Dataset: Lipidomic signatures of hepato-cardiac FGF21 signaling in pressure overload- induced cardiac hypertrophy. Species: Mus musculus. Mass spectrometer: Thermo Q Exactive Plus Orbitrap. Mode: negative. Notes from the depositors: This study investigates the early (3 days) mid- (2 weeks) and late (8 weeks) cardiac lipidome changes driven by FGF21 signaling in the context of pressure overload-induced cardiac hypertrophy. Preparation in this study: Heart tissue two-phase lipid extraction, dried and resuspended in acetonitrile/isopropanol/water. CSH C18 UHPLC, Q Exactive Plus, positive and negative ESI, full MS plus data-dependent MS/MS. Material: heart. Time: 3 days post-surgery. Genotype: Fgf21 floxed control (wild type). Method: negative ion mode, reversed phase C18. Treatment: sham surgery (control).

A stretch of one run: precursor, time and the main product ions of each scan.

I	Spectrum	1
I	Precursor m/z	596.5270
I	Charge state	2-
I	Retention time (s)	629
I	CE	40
Peak m/z	INTENSITY %
110.835	10
184.696	9
228.114	10
251.239	14
263.500	9
294.281	31
550.520	100
571.800	12
1033.801	11

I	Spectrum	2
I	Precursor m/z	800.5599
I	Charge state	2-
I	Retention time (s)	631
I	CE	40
Peak m/z	INTENSITY %
140.010	10
142.356	3
196.037	8
215.734	3
260.084	4
283.243	22
327.233	72
337.069	3
472.318	7
490.329	23
732.913	4
764.088	4
800.562	100
844.695	4
1507.594	4

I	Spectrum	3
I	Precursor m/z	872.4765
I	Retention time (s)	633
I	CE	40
Peak m/z	INTENSITY %
63.995	7
77.017	8
78.958	100
96.958	12
97.930	25
113.925	16
177.897	31
178.905	10
194.901	42
528.238	19
812.438	20
872.466	38

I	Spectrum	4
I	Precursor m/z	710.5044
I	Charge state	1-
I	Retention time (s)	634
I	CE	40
Peak m/z	INTENSITY %
115.919	100
158.975	27
382.703	4
383.685	5
430.812	5
483.485	5

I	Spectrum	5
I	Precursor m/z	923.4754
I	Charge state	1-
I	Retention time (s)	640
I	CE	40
Peak m/z	INTENSITY %
78.957	100
81.082	3
119.984	3
139.907	6
140.011	6
155.902	10
155.964	3
162.188	3
170.889	8
171.896	4
180.898	6
187.892	10
196.038	6
336.041	3
448.385	3
464.315	10
465.317	10
519.212	7
521.233	15
523.250	12
537.229	3
539.244	25
567.239	57
760.998	3
831.465	26
917.366	4
923.470	4

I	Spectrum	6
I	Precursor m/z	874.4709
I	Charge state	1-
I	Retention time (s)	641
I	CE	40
Peak m/z	INTENSITY %
62.963	3
78.958	100
99.924	28
114.948	7
115.919	16
116.927	6
134.984	2
141.959	10
163.896	3
177.912	3
178.883	3
179.891	33
180.899	7
194.878	3
196.894	53
204.923	4
205.931	2
219.923	3
267.270	18
403.261	10
487.193	3
505.112	2
528.219	4
530.235	26
548.247	6
772.539	3
814.427	15
856.462	18
870.434	3
874.472	42

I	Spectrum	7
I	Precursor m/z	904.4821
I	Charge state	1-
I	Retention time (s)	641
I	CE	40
Peak m/z	INTENSITY %
78.957	100
99.924	46
115.920	32
179.892	27
196.894	44
297.280	37
560.249	37
844.442	18
886.473	18
904.495	54

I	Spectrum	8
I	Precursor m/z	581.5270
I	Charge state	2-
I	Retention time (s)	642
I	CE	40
Peak m/z	INTENSITY %
181.464	30
297.292	48
396.336	33
402.534	32
535.520	100
672.453	38
1137.807	43

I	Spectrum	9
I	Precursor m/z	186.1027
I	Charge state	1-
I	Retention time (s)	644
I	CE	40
Peak m/z	INTENSITY %
62.065	2
71.051	2
97.930	2
99.924	6
115.919	12
116.995	4
125.096	2
145.076	6
158.892	3
170.071	18
178.186	2
186.103	100

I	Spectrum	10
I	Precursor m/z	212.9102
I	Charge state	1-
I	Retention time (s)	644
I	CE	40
Peak m/z	INTENSITY %
68.994	6
112.984	5
116.994	6
118.923	100
144.989	4
164.996	6
172.985	3
173.001	4
192.990	10
193.008	3
212.911	25

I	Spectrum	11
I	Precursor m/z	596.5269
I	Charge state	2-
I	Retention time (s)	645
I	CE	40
Peak m/z	INTENSITY %
96.594	56
102.708	31
114.391	38
146.190	32
230.056	35
277.059	34
280.023	34
550.525	100
614.953	33
917.763	40

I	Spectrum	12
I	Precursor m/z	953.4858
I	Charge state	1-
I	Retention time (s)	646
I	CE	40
Peak m/z	INTENSITY %
78.958	100
80.078	6
140.929	6
150.979	6
155.902	6
196.037	13
214.941	8
288.977	8
297.281	12
316.969	6
326.402	7
370.817	6
551.246	11
553.261	15
569.255	15
597.251	58
861.474	18
